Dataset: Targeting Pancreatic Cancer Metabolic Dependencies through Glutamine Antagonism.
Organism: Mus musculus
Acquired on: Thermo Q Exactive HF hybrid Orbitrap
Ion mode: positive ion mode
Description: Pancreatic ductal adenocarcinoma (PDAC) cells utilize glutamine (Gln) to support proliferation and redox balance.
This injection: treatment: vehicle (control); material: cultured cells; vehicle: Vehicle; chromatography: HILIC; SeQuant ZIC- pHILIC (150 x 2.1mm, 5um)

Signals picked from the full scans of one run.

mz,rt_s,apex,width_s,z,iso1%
271.2261,162,7.6e4,16,-,-
277.2156,162,7.6e4,19,-,-
253.2159,162,7.3e4,9,-,-
319.2836,162,6.8e4,26,-,-
384.2199,162,6.8e4,12,-,-
305.2678,162,5.9e4,19,-,-
399.3252,162,5.7e4,19,-,-
277.1793,164,2.2e5,18,-,-
317.3043,164,2.1e5,36,-,-
311.1844,164,2.0e5,14,-,-
247.2263,164,2.0e5,20,-,-
601.3329,164,1.8e5,39,-,-
171.1377,164,1.4e5,22,-,-
272.2214,164,1.3e5,21,-,-
140.0105,164,1.2e5,34,-,-
78.0856,164,1.1e5,29,-,-
315.2887,164,1.0e5,28,-,-
754.5724,164,9.8e4,58,-,-
297.2418,164,9.7e4,21,-,-
552.4012,164,9.2e4,57,-,-
308.2788,164,8.9e4,25,-,-
496.2660,164,8.8e4,23,-,-
261.2420,164,8.2e4,15,-,-
249.1845,164,8.2e4,31,-,-
253.1066,164,8.1e4,12,-,-
262.1433,164,7.4e4,12,-,-
344.3233,164,7.2e4,30,-,-
378.3206,164,7.0e4,26,-,-
249.2057,164,6.9e4,14,-,-
281.1741,164,6.7e4,14,-,-
498.2810,164,6.5e4,7,-,-
124.0870,164,6.1e4,27,-,-
107.0704,164,5.6e4,13,-,-
818.6246,164,5.0e4,15,-,-
599.3175,166,1.8e5,32,-,-
328.2113,166,1.4e5,15,-,-
206.1030,166,1.3e5,12,-,-
255.1223,166,1.3e5,17,-,-
288.2526,166,9.7e4,20,-,-
269.2107,166,8.3e4,15,-,-
195.1014,166,7.7e4,19,-,-
295.2262,166,7.2e4,19,-,-
250.9996,166,6.5e4,19,-,-
237.1119,166,5.8e4,9,-,-
105.0701,166,5.8e4,38,-,-
367.2680,167,1.9e5,23,-,-
520.3394,167,1.1e5,32,-,-
544.3374,167,8.7e4,38,-,-
326.3046,167,8.4e4,36,-,-
265.1793,167,8.4e4,18,-,-
331.0013,167,8.4e4,26,-,-
471.1040,167,8.0e4,19,-,-
267.1950,167,6.7e4,12,-,-
179.1065,167,6.4e4,23,-,-
436.3541,167,6.1e4,32,-,-
237.1845,167,4.9e4,18,-,-
163.0752,169,1.7e5,18,-,-
200.2006,169,1.6e5,19,-,-
439.2999,169,1.3e5,33,-,-
175.1480,169,1.2e5,20,-,-
295.1899,169,1.2e5,21,-,-
361.2938,169,1.1e5,27,-,-
555.2916,169,7.7e4,23,-,-
467.3315,169,7.3e4,30,-,-
452.2199,169,6.1e4,10,-,-
317.2104,169,5.9e4,15,-,-
502.2914,170,1.4e5,30,-,-
204.0874,170,1.2e5,17,-,-
139.1354,170,1.1e5,7,-,-
140.0106,170,8.8e4,29,-,-
235.1327,170,7.4e4,18,-,-
78.0493,170,7.1e4,80,-,-
256.2266,170,6.5e4,21,-,-
585.3381,170,6.5e4,27,-,-
254.2110,170,6.0e4,12,-,-
494.3590,170,6.0e4,13,-,-
277.0790,170,5.9e4,7,-,-
133.1011,170,5.4e4,34,-,-
251.2003,170,4.8e4,18,-,-
122.0045,170,4.5e4,22,-,-
192.1382,172,2.3e5,16,-,-
272.1309,172,1.8e5,12,-,-
341.0404,172,8.1e4,6,-,-
116.0529,172,6.0e4,9,-,-
217.1220,172,5.3e4,16,-,-
122.0010,172,5.0e4,10,-,-
78.0730,173,2.1e5,36,-,-
214.1798,173,2.0e5,16,-,-
95.0859,173,1.8e5,33,-,-
211.1691,173,1.5e5,18,-,-
151.0963,173,1.1e5,13,-,-
506.3594,173,9.7e4,35,-,-
326.2526,173,8.8e4,13,-,-
510.3543,173,7.6e4,32,-,-
219.1377,173,7.0e4,23,-,-
174.1309,173,6.9e4,6,-,-
217.1067,173,6.8e4,31,-,-
81.0704,173,6.7e4,56,-,-
370.2582,173,6.0e4,12,-,-
195.1378,173,5.6e4,14,-,-
172.1694,175,1.2e5,17,-,-
483.3265,175,1.1e5,31,-,-
224.1854,175,1.0e5,11,-,-
279.0615,175,8.0e4,12,-,-
465.3162,175,7.9e4,31,-,-
398.2738,175,6.7e4,12,-,-
199.1803,175,5.4e4,12,-,-
793.6133,175,4.9e4,41,-,-
504.3073,175,4.3e4,11,-,-
163.1327,177,2.1e5,14,-,-
78.0825,177,1.7e5,7,-,-
163.1116,177,1.6e5,17,-,-
325.2480,177,1.2e5,22,-,-
104.1072,177,9.9e4,55,-,-
211.0964,177,9.0e4,11,-,-
173.1646,177,6.5e4,43,-,-
335.2210,177,5.8e4,39,-,-
199.1690,177,5.6e4,11,-,-
135.1168,177,5.0e4,9,-,-
118.0653,178,1.7e5,39,-,-
200.1642,178,9.2e4,16,-,-
440.3126,178,8.1e4,30,-,-
258.1154,178,6.9e4,14,-,-
107.0705,178,6.7e4,7,-,-
279.0930,178,6.6e4,11,-,-
105.0338,178,6.6e4,10,-,-
187.1263,178,6.2e4,12,-,-
107.0857,178,5.8e4,42,-,-
434.3383,179,1.6e5,35,-,-
454.2918,179,1.4e5,30,-,-
337.2366,179,1.3e5,15,-,-
400.2431,179,1.0e5,141,-,-
508.3387,179,8.9e4,34,-,-
608.4631,179,6.3e4,11,-,-
452.2761,179,6.1e4,23,-,-
225.1483,179,5.7e4,16,-,-
121.9814,179,5.1e4,27,-,-
240.1955,179,5.1e4,20,-,-
130.0862,179,5.1e4,16,-,-
520.3313,179,4.9e4,5,-,-
121.9603,179,4.1e4,33,-,-
121.9885,180,2.1e5,12,-,-
476.3053,180,1.3e5,15,-,-
78.0731,180,1.3e5,8,-,-
78.0856,180,1.2e5,22,-,-
511.3941,180,1.1e5,34,-,-
88.0221,180,8.7e4,21,-,-
481.3472,180,8.3e4,31,-,-
454.3277,180,7.4e4,24,-,-
325.2213,180,6.2e4,14,-,-
202.1798,180,4.5e4,11,-,-
319.2261,182,1.6e5,15,-,-
239.0304,182,1.5e5,19,-,-
301.2157,182,1.5e5,13,-,-
371.3261,182,1.0e5,25,-,-
163.1480,182,1.0e5,12,-,-
272.2579,182,9.6e4,18,-,-
181.1585,182,9.2e4,13,-,-
211.1327,182,8.7e4,22,-,-
257.2218,182,7.4e4,16,-,-
548.3698,182,6.8e4,37,-,-
218.1385,182,5.9e4,7,-,-
169.1221,182,5.2e4,11,-,-
340.2324,182,5.0e4,11,-,-
803.6687,182,5.0e4,18,-,-
230.2475,182,4.9e4,31,-,-
729.5609,182,3.7e4,17,-,-
109.1014,183,1.5e5,48,-,-
240.2319,183,1.2e5,19,-,-
172.1331,183,1.1e5,24,-,-
177.1273,183,1.1e5,14,-,-
564.3576,183,6.3e4,13,-,-
213.1595,183,6.0e4,15,-,-
466.2919,183,5.7e4,16,-,-
556.3959,183,4.5e4,23,-,-
207.1379,183,4.3e4,9,-,-
432.2793,184,2.2e5,13,1,26
78.0834,184,1.7e5,13,-,-
180.1746,184,1.3e5,11,-,-
371.2276,184,1.1e5,13,-,-
208.1694,184,8.1e4,12,-,-
260.1852,184,6.6e4,12,-,-
121.9436,184,6.5e4,45,-,-
137.0960,184,4.3e4,11,-,-
323.2057,186,1.5e5,12,-,-
78.0723,186,1.4e5,15,-,-
279.1696,186,9.2e4,12,-,-
219.0947,186,6.2e4,17,-,-
706.5725,186,5.1e4,15,-,-
767.5392,186,4.1e4,10,-,-
117.0911,187,1.3e5,12,-,-
227.1637,187,5.5e4,11,-,-
217.1543,187,4.2e4,10,-,-
611.5594,187,3.6e4,8,-,-
629.5489,187,3.2e4,7,-,-
179.0636,189,1.1e5,16,-,-
123.1168,189,5.1e4,17,-,-
546.3535,189,4.8e4,13,-,-
700.5254,189,3.2e4,12,-,-
121.9855,190,1.8e5,9,-,-
